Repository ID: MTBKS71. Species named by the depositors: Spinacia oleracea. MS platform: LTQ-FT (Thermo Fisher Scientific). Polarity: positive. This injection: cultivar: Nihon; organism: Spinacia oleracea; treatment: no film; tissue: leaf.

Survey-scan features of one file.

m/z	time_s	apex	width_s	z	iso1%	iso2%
1145.542	1747	4.1e4	11	1	69	-
1175.552	1747	4.0e4	11	1	61	20
844.143	1751	4.1e4	22	3	209	-
844.310	1753	7.9e4	18	2	52	-
844.643	1755	4.8e4	20	-	-	-
1012.971	1755	3.2e4	12	1	20	-
1175.550	1761	4.6e4	8	1	60	-
810.416	1773	2.9e5	968	-	-	-
540.613	1778	6.3e4	153	1	16	-
811.920	1791	3.9e4	556	-	-	-
669.146	1793	1.2e5	9	1	32	8
699.157	1811	4.7e5	9	1	34	7
1277.583	1823	4.3e4	9	1	77	28
235.181	1828	1.5e5	22	-	-	-
235.181	1839	1.4e5	37	1	16	-
350.117	1847	2.8e4	95	-	-	-
235.181	1849	1.3e5	13	1	19	-
713.173	1871	1.3e5	10	1	37	9
993.358	1879	7.5e4	19	1	5	-
992.557	1879	3.5e4	15	-	-	-
992.957	1880	1.2e5	17	1	16	-
993.157	1880	1.1e5	19	1	9	-
992.757	1880	6.9e4	19	1	42	-
993.558	1880	4.6e4	21	-	-	-
645.293	1884	1.4e5	7	1	40	5
683.162	1892	6.4e4	9	1	33	-
731.294	1905	6.3e4	9	1	43	10
810.918	1923	2.4e5	967	-	-	-
609.282	1925	3.3e5	1286	-	-	-
235.181	1933	1.5e5	97	-	-	-
1004.075	1933	1.3e5	18	2	102	-
803.661	1933	3.9e4	14	-	-	-
1004.326	1935	1.6e5	18	1	12	-
380.033	1935	6.9e4	1894	1	18	-
1003.824	1935	6.8e4	14	1	100	-
803.461	1935	3.3e4	22	-	-	-
803.862	1935	2.9e4	20	-	-	-
667.131	1945	5.3e4	10	1	34	-
927.460	1945	2.9e4	8	1	50	-
235.181	1962	1.3e5	17	-	-	-
697.141	1966	2.0e5	9	1	37	8
811.419	1975	1.1e5	966	-	-	-
649.344	1985	1.1e5	9	1	37	5
666.371	1985	4.6e4	9	1	29	-
631.334	1985	2.9e4	9	1	31	-
316.285	1987	4.4e4	9	-	-	-
610.285	2000	1.2e5	1258	-	-	-
649.344	2021	6.6e4	10	1	32	-
711.157	2030	4.4e4	9	1	44	-
377.042	2038	3.7e4	1871	-	-	-
681.146	2053	8.1e4	9	1	36	-
235.181	2055	1.3e5	13	-	-	-
913.481	2059	4.5e4	10	1	51	16
235.181	2061	1.5e5	92	-	-	-
825.392	2080	6.9e4	31	1	43	-
378.036	2115	2.2e5	1940	-	-	-
235.181	2141	1.5e5	27	1	16	2
914.513	2152	3.6e4	12	1	53	-
439.358	2154	3.4e4	10	1	33	-
897.487	2154	3.3e4	12	1	47	14
1092.320	2164	8.6e4	12	1	27	-
1092.070	2164	7.4e4	12	2	91	-
1092.821	2164	4.8e4	12	1	17	-
826.425	2174	3.6e4	33	-	-	-
677.375	2178	1.1e6	12	1	32	6
694.402	2178	2.5e5	12	1	36	8
659.366	2178	1.6e5	12	1	38	9
497.312	2178	5.9e4	10	1	28	-
515.322	2178	5.9e4	12	1	31	-
1353.748	2178	5.4e4	8	1	72	34
338.687	2178	3.5e4	10	2	22	-
353.269	2178	3.3e4	12	1	25	-
1285.653	2178	2.9e4	12	1	72	32
809.397	2181	2.4e5	27	-	-	-
376.038	2181	2.2e5	2025	-	-	-
235.181	2181	1.6e5	71	-	-	-
823.377	2187	1.4e5	32	1	43	10
1232.361	2189	5.3e4	13	3	252	-
762.213	2197	3.2e4	14	1	44	92
781.439	2205	3.7e4	10	1	39	-
487.291	2213	1.1e5	11	1	25	-
469.280	2213	9.1e4	9	1	23	-
504.318	2213	5.3e4	9	1	28	-
253.086	2220	1.8e6	7	1	14	1
677.375	2220	1.3e6	11	1	34	7
694.402	2220	2.8e5	11	1	39	9
515.322	2220	1.4e5	11	1	31	-
1353.747	2220	1.2e5	7	1	73	33
659.365	2220	8.0e4	11	1	37	-
353.269	2220	4.6e4	11	1	21	-
1370.773	2220	4.0e4	11	1	83	-
338.687	2220	3.6e4	11	-	-	-
505.165	2222	1.6e5	9	1	29	-
929.455	2222	7.0e4	7	1	43	-
126.543	2222	5.0e4	10	-	-	-
1285.652	2222	4.2e4	12	1	69	39
691.063	2222	3.5e4	12	-	-	-
614.274	2222	3.3e4	26	-	-	-
552.847	2222	3.0e4	28	-	-	-
691.046	2223	4.2e4	16	-	-	-
614.264	2223	4.2e4	17	-	-	-
552.840	2223	3.6e4	14	-	-	-
789.755	2223	3.2e4	7	-	-	-
253.086	2225	1.8e6	9	1	14	1
540.613	2233	7.8e4	667	1	11	-
235.181	2241	1.4e5	11	-	-	-
476.278	2245	8.4e4	9	1	23	-
504.318	2246	3.5e4	11	1	28	-
487.291	2248	7.1e4	9	1	28	-
807.382	2268	6.1e4	25	1	43	7
476.278	2282	5.2e5	10	1	21	2
679.391	2305	7.8e4	10	1	31	-
235.181	2311	1.5e5	41	-	-	-
235.181	2316	1.4e5	8	-	-	-
518.325	2344	1.3e5	11	1	28	3
540.948	2345	6.8e4	300	-	-	-
679.391	2351	6.7e4	12	1	38	7
696.418	2351	3.2e4	12	1	30	-
235.181	2363	1.4e5	10	-	-	-
235.181	2375	1.5e5	28	-	-	-
541.282	2375	3.1e4	106	-	-	-
518.325	2387	4.5e5	12	1	26	3
478.294	2389	2.1e5	12	1	20	-
1102.823	2389	3.5e4	14	2	84	-
599.411	2398	7.7e4	11	1	46	6
655.391	2402	2.1e5	12	1	28	5
672.418	2402	6.4e4	12	1	37	-
637.381	2402	3.4e4	12	1	33	-
793.403	2425	5.9e4	26	1	45	-
478.293	2432	6.8e5	11	1	22	2
1270.690	2432	3.2e4	12	1	77	28
955.582	2432	2.9e4	11	1	50	-
497.312	2445	9.7e4	12	1	24	-
515.322	2445	9.1e4	12	1	27	-
532.349	2445	7.7e4	12	1	25	-
235.181	2457	1.5e5	29	1	14	-
655.391	2457	1.4e5	12	1	29	9
672.418	2457	6.0e4	12	1	37	-
235.181	2461	1.4e5	14	1	16	-
353.269	2478	1.5e5	6	1	23	-
1102.703	2478	6.1e4	1665	-	-	-
515.322	2480	1.1e6	12	1	23	3
1029.639	2480	3.0e5	8	1	64	22
532.349	2480	2.7e5	12	1	26	3
1046.667	2480	1.2e5	12	1	58	21
497.312	2480	8.5e4	12	1	29	-
1123.600	2480	6.9e4	12	1	68	32
1118.727	2480	6.7e4	277	1	72	23
574.360	2480	4.1e4	12	1	30	-
1011.629	2480	4.0e4	12	1	50	-
677.376	2480	3.2e4	10	1	33	-
257.661	2480	3.1e4	10	2	17	-
583.415	2505	4.3e5	11	1	43	8
454.294	2509	5.1e4	13	1	19	-
520.341	2532	1.4e5	13	1	26	3
454.293	2567	9.5e5	13	1	19	1
732.612	2567	6.6e4	441	-	-	-
227.147	2567	3.4e4	9	-	-	-
907.581	2568	8.6e4	9	1	42	12
1196.776	2568	3.6e4	15	1	62	21
227.146	2568	3.1e4	13	-	-	-
760.587	2578	3.3e4	526	-	-	-
520.340	2591	3.8e5	14	1	23	3
235.181	2626	1.4e5	58	-	-	-
817.515	2626	5.2e4	549	-	-	-
480.309	2642	1.1e5	17	1	22	-
731.608	2646	1.5e5	434	-	-	-
743.488	2655	1.5e5	604	-	-	-
744.491	2666	6.6e4	588	-	-	-
757.624	2668	6.7e4	548	-	-	-
760.514	2674	3.2e4	376	-	-	-
758.627	2680	3.4e4	465	-	-	-
235.181	2823	1.2e5	8	1	20	-
235.181	2831	1.4e5	73	1	18	-
1132.743	2844	3.4e4	515	-	-	-
496.341	2939	6.0e4	64	-	-	-
338.342	3016	5.3e4	31	1	21	-
1139.657	3030	7.7e4	404	1	65	29
308.001	3032	2.9e4	77	1	13	89
309.998	3088	2.9e4	59	-	-	-
235.181	3096	1.4e5	8	-	-	-
308.001	3104	3.0e4	40	-	-	-
309.998	3104	3.0e4	48	1	18	-
235.181	3119	1.2e5	10	-	-	-
235.181	3123	1.6e5	63	-	-	-
1123.680	3172	3.6e5	300	1	67	22
871.576	3172	4.7e4	183	-	-	-
617.421	3197	7.2e4	17	1	44	9
599.411	3199	3.5e5	17	1	39	8
235.181	3230	1.4e5	59	-	-	-
927.590	3272	3.3e4	33	-	-	-
926.587	3280	6.0e4	35	-	-	-
1132.743	3284	4.4e4	35	1	68	26
585.453	3284	4.3e4	27	1	39	8
235.181	3297	1.4e5	52	-	-	-
235.181	3303	1.9e5	14	1	14	-
818.416	3303	9.3e4	5	2	66	-
614.285	3303	3.1e4	9	-	-	-
691.068	3303	3.0e4	11	-	-	-
810.416	3304	2.2e6	8	2	93	-
609.282	3304	1.6e6	14	1	33	5
540.614	3304	5.0e5	7	3	75	-
308.001	3304	2.7e5	8	1	10	93
1101.703	3304	1.8e5	14	1	70	25
350.118	3304	8.6e4	7	1	16	-
405.207	3304	7.9e4	12	2	27	-
311.995	3304	7.3e4	8	-	-	-
405.458	3304	7.2e4	8	-	-	-
1360.767	3304	4.8e4	12	2	133	-
203.098	3304	3.7e4	7	3	30	-
304.640	3304	3.7e4	14	2	19	-
270.313	3304	3.6e4	7	-	-	-
203.098	3311	3.1e4	8	-	-	-
